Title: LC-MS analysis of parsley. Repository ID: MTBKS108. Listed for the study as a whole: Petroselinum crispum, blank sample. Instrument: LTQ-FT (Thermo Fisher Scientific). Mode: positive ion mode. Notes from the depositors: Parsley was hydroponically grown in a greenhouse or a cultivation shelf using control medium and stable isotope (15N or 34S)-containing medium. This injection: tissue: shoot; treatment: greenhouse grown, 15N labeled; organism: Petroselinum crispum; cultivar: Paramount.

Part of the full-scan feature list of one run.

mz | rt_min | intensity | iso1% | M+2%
439.218 | 37.14 | 3.1e4 | 16 | -
516.229 | 37.14 | 2.8e4 | 26 | -
498.255 | 37.18 | 2.9e4 | 22 | -
727.208 | 37.21 | 3.3e4 | 36 | -
536.198 | 37.24 | 3.1e4 | 17 | -
452.213 | 37.30 | 4.6e4 | - | -
581.619 | 37.30 | 2.6e4 | - | -
659.289 | 37.33 | 3.6e4 | 25 | -
465.233 | 37.33 | 2.9e4 | 15 | -
1381.370 | 37.33 | 2.9e4 | 59 | -
533.187 | 37.37 | 6.0e4 | 25 | -
621.333 | 37.37 | 3.0e4 | 31 | -
581.602 | 37.37 | 2.9e4 | - | -
526.209 | 37.37 | 2.7e4 | - | -
650.020 | 37.37 | 2.6e4 | - | -
1189.327 | 37.40 | 4.1e4 | 65 | 27
536.274 | 37.40 | 2.2e4 | - | -
433.171 | 37.43 | 1.1e5 | 19 | -
550.214 | 37.43 | 7.4e4 | 28 | -
478.228 | 37.43 | 2.2e4 | 24 | -
480.475 | 37.43 | 2.2e4 | - | -
355.103 | 37.47 | 3.2e4 | - | -
526.232 | 37.47 | 2.5e4 | - | -
485.190 | 37.47 | 2.5e4 | - | -
889.226 | 37.47 | 2.2e4 | 43 | -
445.264 | 37.50 | 2.8e4 | - | -
370.207 | 37.50 | 2.4e4 | - | -
415.160 | 37.50 | 2.3e4 | - | -
697.162 | 37.53 | 9.4e4 | 34 | 7
757.198 | 37.53 | 3.9e4 | 41 | -
341.217 | 37.53 | 3.2e4 | - | -
445.207 | 37.53 | 2.4e4 | - | -
736.709 | 37.53 | 2.4e4 | - | -
368.155 | 37.53 | 2.1e4 | - | -
444.187 | 37.56 | 4.6e4 | 23 | -
283.154 | 37.56 | 2.5e4 | - | -
650.027 | 37.56 | 2.5e4 | - | -
912.409 | 37.56 | 2.3e4 | 43 | -
370.207 | 37.59 | 3.8e4 | - | -
503.249 | 37.62 | 6.0e4 | 29 | -
545.172 | 37.62 | 5.5e4 | - | -
503.270 | 37.65 | 9.8e4 | 20 | 4
341.217 | 37.65 | 9.1e4 | 15 | -
525.252 | 37.65 | 4.3e4 | - | -
371.207 | 37.65 | 4.3e4 | 22 | -
439.218 | 37.65 | 3.5e4 | 24 | -
344.228 | 37.68 | 9.6e4 | 14 | -
343.175 | 37.68 | 4.9e4 | 16 | -
684.344 | 37.68 | 3.5e4 | 30 | -
327.201 | 37.68 | 2.5e4 | 16 | -
942.456 | 37.68 | 2.3e4 | 50 | -
283.154 | 37.74 | 2.5e4 | 24 | -
613.928 | 37.74 | 2.4e4 | - | -
485.223 | 37.77 | 3.5e4 | 21 | -
585.255 | 37.77 | 2.2e4 | - | -
389.217 | 37.80 | 8.1e4 | 23 | -
601.230 | 37.80 | 8.1e4 | 23 | -
608.331 | 37.80 | 6.9e4 | 23 | -
882.398 | 37.80 | 4.2e4 | 42 | -
454.228 | 37.80 | 2.9e4 | 20 | -
527.252 | 37.83 | 4.3e4 | - | -
545.263 | 37.83 | 3.6e4 | - | -
650.050 | 37.83 | 3.0e4 | - | -
613.935 | 37.83 | 2.5e4 | - | -
690.673 | 37.83 | 2.3e4 | - | -
480.469 | 37.83 | 2.2e4 | - | -
801.225 | 37.86 | 1.0e5 | 45 | 14
521.260 | 37.86 | 3.7e4 | 24 | -
422.190 | 37.86 | 2.1e4 | 32 | -
940.440 | 37.89 | 1.0e5 | 48 | -
416.286 | 37.89 | 9.5e4 | 20 | -
581.609 | 37.89 | 4.1e4 | - | -
650.040 | 37.89 | 3.6e4 | - | -
393.209 | 37.89 | 2.6e4 | - | -
209.154 | 37.89 | 2.3e4 | - | -
265.092 | 37.93 | 1.0e5 | 9 | -
409.184 | 37.93 | 8.5e4 | 18 | -
535.203 | 37.93 | 6.7e4 | 26 | -
667.245 | 37.93 | 5.0e4 | 29 | -
552.229 | 37.93 | 4.4e4 | 27 | -
295.102 | 37.93 | 4.4e4 | 19 | -
581.631 | 37.93 | 3.6e4 | - | -
613.941 | 37.93 | 2.6e4 | - | -
480.486 | 37.93 | 2.2e4 | - | -
552.555 | 37.93 | 2.1e4 | - | -
462.197 | 37.96 | 5.2e4 | 20 | -
448.218 | 37.96 | 3.7e4 | 18 | -
441.116 | 37.96 | 3.3e4 | 21 | -
427.145 | 37.96 | 3.3e4 | - | -
673.271 | 37.96 | 3.1e4 | 35 | -
526.244 | 37.96 | 3.1e4 | - | -
403.160 | 37.96 | 3.0e4 | 32 | -
776.298 | 37.96 | 2.7e4 | 43 | -
388.248 | 37.96 | 2.6e4 | - | -
799.288 | 37.96 | 2.5e4 | 28 | -
650.061 | 37.99 | 3.5e4 | - | -
480.480 | 37.99 | 2.5e4 | - | -
1381.325 | 37.99 | 2.3e4 | - | -
374.145 | 37.99 | 2.2e4 | - | -
183.086 | 37.99 | 2.1e4 | - | -
